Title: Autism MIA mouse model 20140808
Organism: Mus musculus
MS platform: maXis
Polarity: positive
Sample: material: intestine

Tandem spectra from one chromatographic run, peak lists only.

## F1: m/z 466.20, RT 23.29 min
peak_mz	Int.
74.16	35
148.09	36
151.00	37
161.07	32
196.12	32
225.13	40
232.05	32
251.60	39
269.13	34
271.11	43
285.12	34
287.13	34
290.12	31
293.14	32
293.64	32
297.13	35
301.10	33
353.46	32
355.89	32
360.36	31
363.15	35
372.89	39
382.60	39
391.08	34
392.27	35
392.59	46
404.86	32
406.17	42
407.19	34
419.18	35
427.03	41
439.22	33
443.84	32
453.33	41
457.06	39
466.20	100

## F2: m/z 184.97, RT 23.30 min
peak_mz	Int.
68.08	25
79.00	25
98.46	27
113.96	28
115.97	27
119.43	25
124.00	32
124.26	40
124.43	25
124.95	36
124.98	30
125.99	32
126.96	29
127.10	27
129.00	26
131.03	40
133.98	100
134.48	23
135.93	33
136.48	34
136.94	24
138.96	30
142.58	26
142.99	57
143.98	35
146.95	24
148.57	29
149.05	29
161.97	27
162.96	38
163.11	24
164.49	29
172.10	26
172.97	51
174.98	25
184.97	25

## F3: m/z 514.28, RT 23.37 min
peak_mz	Int.
108.02	27
109.10	23
110.04	28
123.83	25
145.10	24
161.13	27
167.31	28
172.13	27
184.06	24
197.13	24
201.16	23
215.14	24
223.16	28
225.17	35
243.19	30
253.19	28
275.90	29
277.19	49
283.24	47
284.14	24
295.25	33
319.24	25
325.24	25
355.26	24
390.89	26
401.11	24
414.24	27
455.88	36
457.46	25
461.78	24
478.25	28
479.25	30
480.28	100
481.29	28
499.26	24
514.29	24

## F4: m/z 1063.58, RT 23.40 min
peak_mz	Int.
200.54	36
253.89	15
255.58	23
306.01	15
306.29	18
307.68	17
318.74	22
323.23	24
342.83	53
356.16	70
477.77	17
478.26	100
479.82	17
480.27	30
496.28	31
496.62	15
497.26	16
497.29	29
498.27	17
500.08	23
515.29	33
532.28	27
532.40	43
570.21	19
577.23	31
835.63	25
873.60	20
897.08	29
943.45	23
977.10	31
1030.08	24
1045.74	23
1049.29	23
1055.33	19
1061.30	23
1063.59	36

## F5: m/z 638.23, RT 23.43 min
peak_mz	Int.
227.77	25
237.08	21
253.21	22
330.15	23
356.61	25
376.18	23
396.85	34
418.04	22
421.53	25
424.19	23
446.53	26
453.37	21
466.04	22
504.79	23
508.73	39
515.04	23
515.18	22
523.06	24
561.56	22
571.74	25
574.22	31
582.74	25
588.70	26
591.73	46
592.22	84
592.28	23
593.23	61
597.52	36
603.94	26
607.90	22
609.72	23
610.23	28
613.22	29
617.90	30
632.17	28
638.23	100

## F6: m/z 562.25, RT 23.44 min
peak_mz	Int.
309.12	34
326.28	28
335.23	28
353.26	32
398.14	32
418.89	37
422.06	33
422.18	29
426.12	32
459.35	34
470.07	29
479.67	37
493.78	33
502.25	31
508.23	28
517.23	49
517.74	29
526.24	100
526.74	56
527.73	28
528.22	60
528.74	40
534.25	28
535.24	60
535.28	30
536.27	33
539.08	38
544.25	32
547.76	30
552.27	33
553.32	30
554.24	28
559.26	32
559.29	32
560.27	30
562.25	34

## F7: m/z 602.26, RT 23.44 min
peak_mz	Int.
96.09	23
110.04	31
246.00	22
253.19	25
292.00	26
294.11	25
299.14	22
300.15	28
325.25	37
411.16	28
429.26	30
430.32	27
442.14	23
464.80	22
494.17	25
498.83	31
502.17	24
510.09	24
510.54	24
538.75	25
548.24	39
555.27	30
557.25	24
566.24	100
567.27	22
570.56	47
570.92	26
571.92	23
579.24	23
579.74	23
581.23	24
586.27	29
588.22	24
592.21	22
602.24	26
602.25	25

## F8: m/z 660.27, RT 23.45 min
peak_mz	Int.
159.13	22
168.78	21
214.09	18
302.01	22
351.48	21
395.20	22
416.03	18
500.26	18
508.43	17
521.70	19
526.24	20
527.27	24
553.24	18
561.17	19
567.48	19
570.24	100
571.24	39
571.35	18
572.28	18
573.22	21
575.24	21
588.24	32
589.29	33
601.23	17
604.96	22
608.47	21
611.18	18
613.23	23
614.87	20
629.72	21
636.86	18
638.72	25
640.71	28
645.50	18
649.30	18
660.28	17

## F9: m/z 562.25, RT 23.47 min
peak_mz	Int.
105.07	45
107.08	35
122.38	53
254.21	46
281.23	35
298.72	54
303.11	39
322.88	40
350.24	50
367.85	37
382.13	42
386.27	36
408.10	39
421.60	44
448.99	44
483.05	56
492.00	45
498.99	37
501.26	50
502.24	35
502.53	43
508.19	50
509.23	38
516.22	50
517.21	36
518.22	36
518.25	45
526.23	60
526.74	100
527.25	40
536.23	35
544.26	45
552.23	45
554.25	52
560.25	69
562.25	45

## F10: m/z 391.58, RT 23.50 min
peak_mz	Int.
135.60	39
146.11	38
149.02	45
187.11	46
189.52	44
241.04	37
271.11	47
276.94	41
279.07	42
288.17	37
313.60	90
319.84	37
328.04	43
331.79	46
334.11	43
339.11	38
345.61	76
346.54	39
350.11	42
354.60	52
355.12	41
356.36	52
357.13	52
361.60	100
361.80	39
362.09	93
363.39	43
366.01	54
367.65	39
369.63	39
369.87	52
370.60	68
371.60	46
373.67	52
375.58	43
378.59	50

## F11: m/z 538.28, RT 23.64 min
peak_mz	Int.
143.08	32
162.11	38
197.13	35
242.46	44
254.65	36
287.20	31
353.28	37
438.31	57
443.28	34
446.84	26
463.52	25
468.12	36
469.55	40
480.03	42
481.25	31
482.64	43
484.42	35
488.55	36
489.48	46
491.29	26
498.49	100
498.94	48
498.98	86
499.02	55
502.24	34
502.28	26
505.27	26
507.50	27
507.51	36
507.54	35
509.98	42
510.50	32
517.07	35
520.34	28
521.25	49
538.43	36

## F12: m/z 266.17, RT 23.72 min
peak_mz	Int.
64.44	29
83.84	24
96.37	31
120.99	25
136.99	26
138.99	39
150.97	28
156.98	27
168.58	30
173.95	34
179.99	30
180.97	33
182.99	25
195.99	33
198.95	32
200.05	35
201.94	29
203.55	40
217.09	32
221.94	28
224.10	27
228.02	33
231.43	31
234.94	27
236.08	28
237.09	28
239.94	34
243.77	31
243.94	35
247.14	27
251.12	31
255.91	30
257.49	34
263.38	26
266.12	24
266.17	100

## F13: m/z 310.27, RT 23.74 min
peak_mz	Int.
51.56	25
91.64	31
135.04	40
137.01	38
170.96	33
174.90	27
199.04	36
226.17	32
242.90	34
244.17	35
248.94	31
258.91	35
259.89	26
259.92	31
260.92	41
263.38	31
265.08	29
266.89	38
270.20	46
274.09	35
274.41	44
276.91	45
277.62	52
278.12	52
279.03	30
279.97	32
281.89	28
283.90	37
289.64	29
294.92	86
296.94	27
299.64	35
300.12	29
300.91	35
310.16	29
310.27	100

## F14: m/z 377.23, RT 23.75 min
peak_mz	Int.
127.04	35
168.09	44
173.09	31
189.13	28
199.04	34
202.12	36
220.89	31
237.09	33
248.96	56
258.94	40
272.90	35
278.63	39
282.05	34
282.14	33
282.92	40
290.83	34
290.91	34
299.15	35
308.90	44
311.87	41
315.97	32
316.96	32
329.70	42
329.90	38
331.92	29
333.06	34
339.89	60
342.56	42
344.25	50
345.24	28
345.60	40
346.87	28
356.09	43
356.90	38
370.88	29
377.23	100

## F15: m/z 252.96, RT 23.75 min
peak_mz	Int.
81.76	36
115.88	34
122.05	28
165.90	32
165.98	32
168.98	28
175.44	28
180.92	31
181.17	29
185.93	31
190.01	35
193.96	31
194.31	42
198.93	61
201.68	36
201.92	36
203.94	36
209.12	30
213.04	30
214.91	36
215.11	28
216.93	81
221.93	28
230.33	45
231.64	34
232.08	28
232.93	60
234.95	100
236.93	30
236.95	37
238.91	30
239.55	27
240.43	28
241.48	30
248.94	32
252.96	85

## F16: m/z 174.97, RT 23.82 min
peak_mz	Int.
52.62	26
55.66	27
72.91	40
103.03	33
103.27	38
106.96	51
107.72	22
112.05	30
116.98	38
120.94	32
121.25	44
125.98	35
132.00	19
132.90	33
132.96	31
133.97	41
133.99	50
134.48	37
134.94	30
138.95	72
140.95	31
142.98	21
143.98	43
144.98	40
145.71	23
146.97	48
147.15	46
149.91	44
152.95	32
156.74	36
156.96	63
164.96	31
165.07	48
170.96	36
172.97	31
174.98	100

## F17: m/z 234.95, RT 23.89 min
peak_mz	Int.
87.49	45
115.06	43
116.93	36
130.93	35
134.06	44
136.98	34
145.03	31
147.99	37
148.11	36
152.95	29
155.92	48
158.17	39
162.46	31
163.04	39
165.98	29
166.94	35
168.92	35
175.09	31
182.94	37
184.93	30
187.45	41
189.02	29
193.94	31
196.41	29
196.91	37
199.15	34
203.95	38
208.92	36
209.95	33
211.69	31
212.97	29
213.93	30
213.96	33
216.94	100
218.94	44
234.95	79

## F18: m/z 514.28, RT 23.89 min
peak_mz	Int.
80.85	27
125.87	29
159.11	37
200.14	30
239.18	41
243.18	35
257.99	45
267.17	29
276.88	29
290.13	36
293.19	27
307.25	33
335.23	30
335.26	36
353.25	33
369.88	27
378.17	37
387.84	35
405.84	35
452.31	31
454.94	36
460.25	60
461.99	35
469.52	35
473.33	29
476.81	28
478.27	39
478.30	35
479.25	27
483.80	33
495.05	29
496.27	100
497.27	42
498.38	29
514.01	27
514.28	30

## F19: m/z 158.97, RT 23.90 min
peak_mz	Int.
53.57	23
60.39	26
62.46	29
88.95	45
97.96	32
101.95	30
104.98	42
106.99	90
112.99	35
113.96	22
115.97	30
116.97	32
121.93	23
124.97	33
125.01	27
133.98	100
134.01	36
134.11	9
134.48	34
135.05	22
135.97	37
136.13	21
136.98	42
137.56	4
139.57	17
142.98	61
148.58	29
149.08	44
151.99	29
152.95	28
154.97	41
156.97	37

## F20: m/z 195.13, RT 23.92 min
peak_mz	Int.
96.56	30
97.63	35
100.77	33
106.49	30
106.71	34
114.00	35
116.93	26
123.98	30
134.94	50
138.97	20
138.99	28
142.06	35
143.95	30
152.94	19
156.96	67
157.17	9
161.02	39
167.04	21
167.49	9
174.98	100
179.00	18
181.05	11
186.49	10
189.39	14
192.98	28
195.13	30

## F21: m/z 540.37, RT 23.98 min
peak_mz	Int.
59.12	27
101.35	32
109.11	30
177.16	27
228.62	43
236.96	26
247.92	28
256.21	27
267.30	30
310.06	28
324.47	28
325.34	30
384.32	28
397.75	25
411.24	27
413.03	28
413.27	35
428.40	27
450.80	28
453.50	28
457.15	27
472.27	34
480.48	33
491.98	32
492.47	36
494.91	27
496.60	41
498.50	100
498.99	35
504.41	26
505.26	38
507.50	74
509.99	26
513.75	28
522.35	83
540.38	44

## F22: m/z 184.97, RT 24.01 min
peak_mz	Int.
55.69	35
62.51	53
66.43	46
97.96	48
98.45	39
101.95	76
106.97	40
112.96	38
116.48	45
117.95	37
125.00	56
125.97	51
126.97	33
127.12	51
133.98	87
134.98	38
135.08	35
138.97	45
139.55	37
141.55	55
142.99	100
144.98	41
145.10	40
148.55	52
153.95	37
162.04	37
163.11	74
163.14	38
163.96	36
164.06	37
166.96	37
168.92	47
172.96	34
174.98	33
184.96	37
185.06	37

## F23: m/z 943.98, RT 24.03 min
peak_mz	Int.
178.98	4
332.06	10
430.20	24
433.90	4
476.18	21
495.21	10
538.32	17
563.35	20
667.51	19
705.72	31
730.78	7
763.10	35
790.77	31
847.18	26
851.33	31
854.10	22
862.69	30
862.82	4
866.66	19
869.16	4
870.71	34
922.40	30
922.64	26
927.10	15
942.05	15
943.99	100
944.13	14

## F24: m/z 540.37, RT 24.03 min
peak_mz	Int.
87.73	31
91.95	33
161.13	33
175.15	36
186.98	33
233.18	32
234.20	29
272.74	28
340.60	45
378.06	38
386.55	31
393.17	30
407.31	29
453.17	32
456.99	40
464.86	31
465.13	32
479.80	32
480.51	38
483.13	28
483.77	29
489.49	39
498.49	100
499.51	37
504.34	38
507.50	64
508.00	29
509.98	29
510.07	30
510.49	40
513.87	29
516.52	31
522.36	68
533.82	44
538.39	29
540.38	67

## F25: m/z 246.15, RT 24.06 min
peak_mz	Int.
70.04	29
80.11	24
119.31	33
119.88	17
127.09	27
134.94	34
142.16	30
162.97	39
167.03	43
167.95	30
172.03	25
174.96	27
177.40	27
180.17	39
188.60	46
191.92	27
194.90	39
198.93	18
200.15	30
200.94	28
201.16	25
201.93	28
202.03	28
203.26	33
209.06	22
209.65	42
212.92	36
218.65	32
220.98	41
221.06	51
226.02	33
229.12	30
235.47	39
244.25	39
246.11	32
246.15	100

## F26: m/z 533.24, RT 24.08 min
peak_mz	Int.
93.23	55
105.00	41
126.02	40
147.11	39
148.00	71
161.13	43
218.98	54
221.12	42
237.35	62
253.20	40
299.13	47
388.50	43
391.35	49
393.24	63
400.88	57
402.92	41
405.80	50
406.72	52
409.84	52
411.25	100
414.87	42
417.83	49
420.31	44
463.49	53
464.00	50
474.21	46
476.94	38
488.82	43
492.81	47
496.27	60
500.25	39
503.05	43
510.64	45
518.26	56
524.82	38
533.23	100

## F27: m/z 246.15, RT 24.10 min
peak_mz	Int.
116.93	21
116.97	32
127.05	36
132.77	42
132.96	45
134.95	29
135.06	28
140.96	48
150.97	31
167.04	34
167.54	45
176.90	27
180.01	34
180.17	44
184.96	48
186.13	31
191.90	36
194.91	38
195.92	30
197.07	30
206.96	43
212.91	42
216.14	37
216.42	51
217.13	31
221.92	38
222.09	35
223.09	32
226.06	21
229.06	30
229.09	21
229.13	36
231.94	45
239.93	25
244.26	56
246.16	100

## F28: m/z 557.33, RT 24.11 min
peak_mz	Int.
121.10	56
184.07	48
365.99	61
378.53	100
380.15	59
414.89	39
424.90	61
428.34	59
428.98	43
439.84	52
443.81	42
450.85	43
466.17	48
467.69	68
470.50	44
471.16	39
472.84	56
475.84	49
478.27	66
484.87	47
507.44	43
508.80	41
517.51	51
518.37	59
537.13	51
537.22	53
538.27	44
539.15	59
540.24	57
545.18	48
552.24	46
552.71	68
554.23	49
555.22	63
555.28	51
557.33	84

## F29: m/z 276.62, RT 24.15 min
peak_mz	Int.
51.79	27
75.55	29
107.19	30
107.97	23
149.11	27
152.95	40
163.94	25
185.53	30
198.93	31
198.96	24
200.95	28
214.92	25
215.01	31
216.94	48
217.94	46
218.95	25
225.00	26
231.93	32
234.59	37
234.95	100
235.96	39
236.95	26
237.63	29
239.96	35
244.03	23
248.06	31
248.93	25
252.09	26
252.97	28
253.96	29
256.07	26
257.97	25
259.12	32
260.91	26
276.92	26
276.95	31

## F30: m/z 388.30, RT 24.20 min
peak_mz	Int.
110.11	34
145.05	26
160.05	31
246.89	34
251.44	29
276.94	29
280.62	27
282.88	35
283.12	24
283.17	28
286.59	38
290.62	29
298.22	26
313.60	26
321.09	25
324.98	25
328.89	31
330.39	24
334.06	31
335.20	24
335.98	29
336.91	27
339.89	31
346.11	37
356.38	35
361.87	31
362.59	29
364.93	36
365.21	40
366.09	26
366.60	35
368.87	27
370.54	25
371.01	34
388.12	31
388.30	100
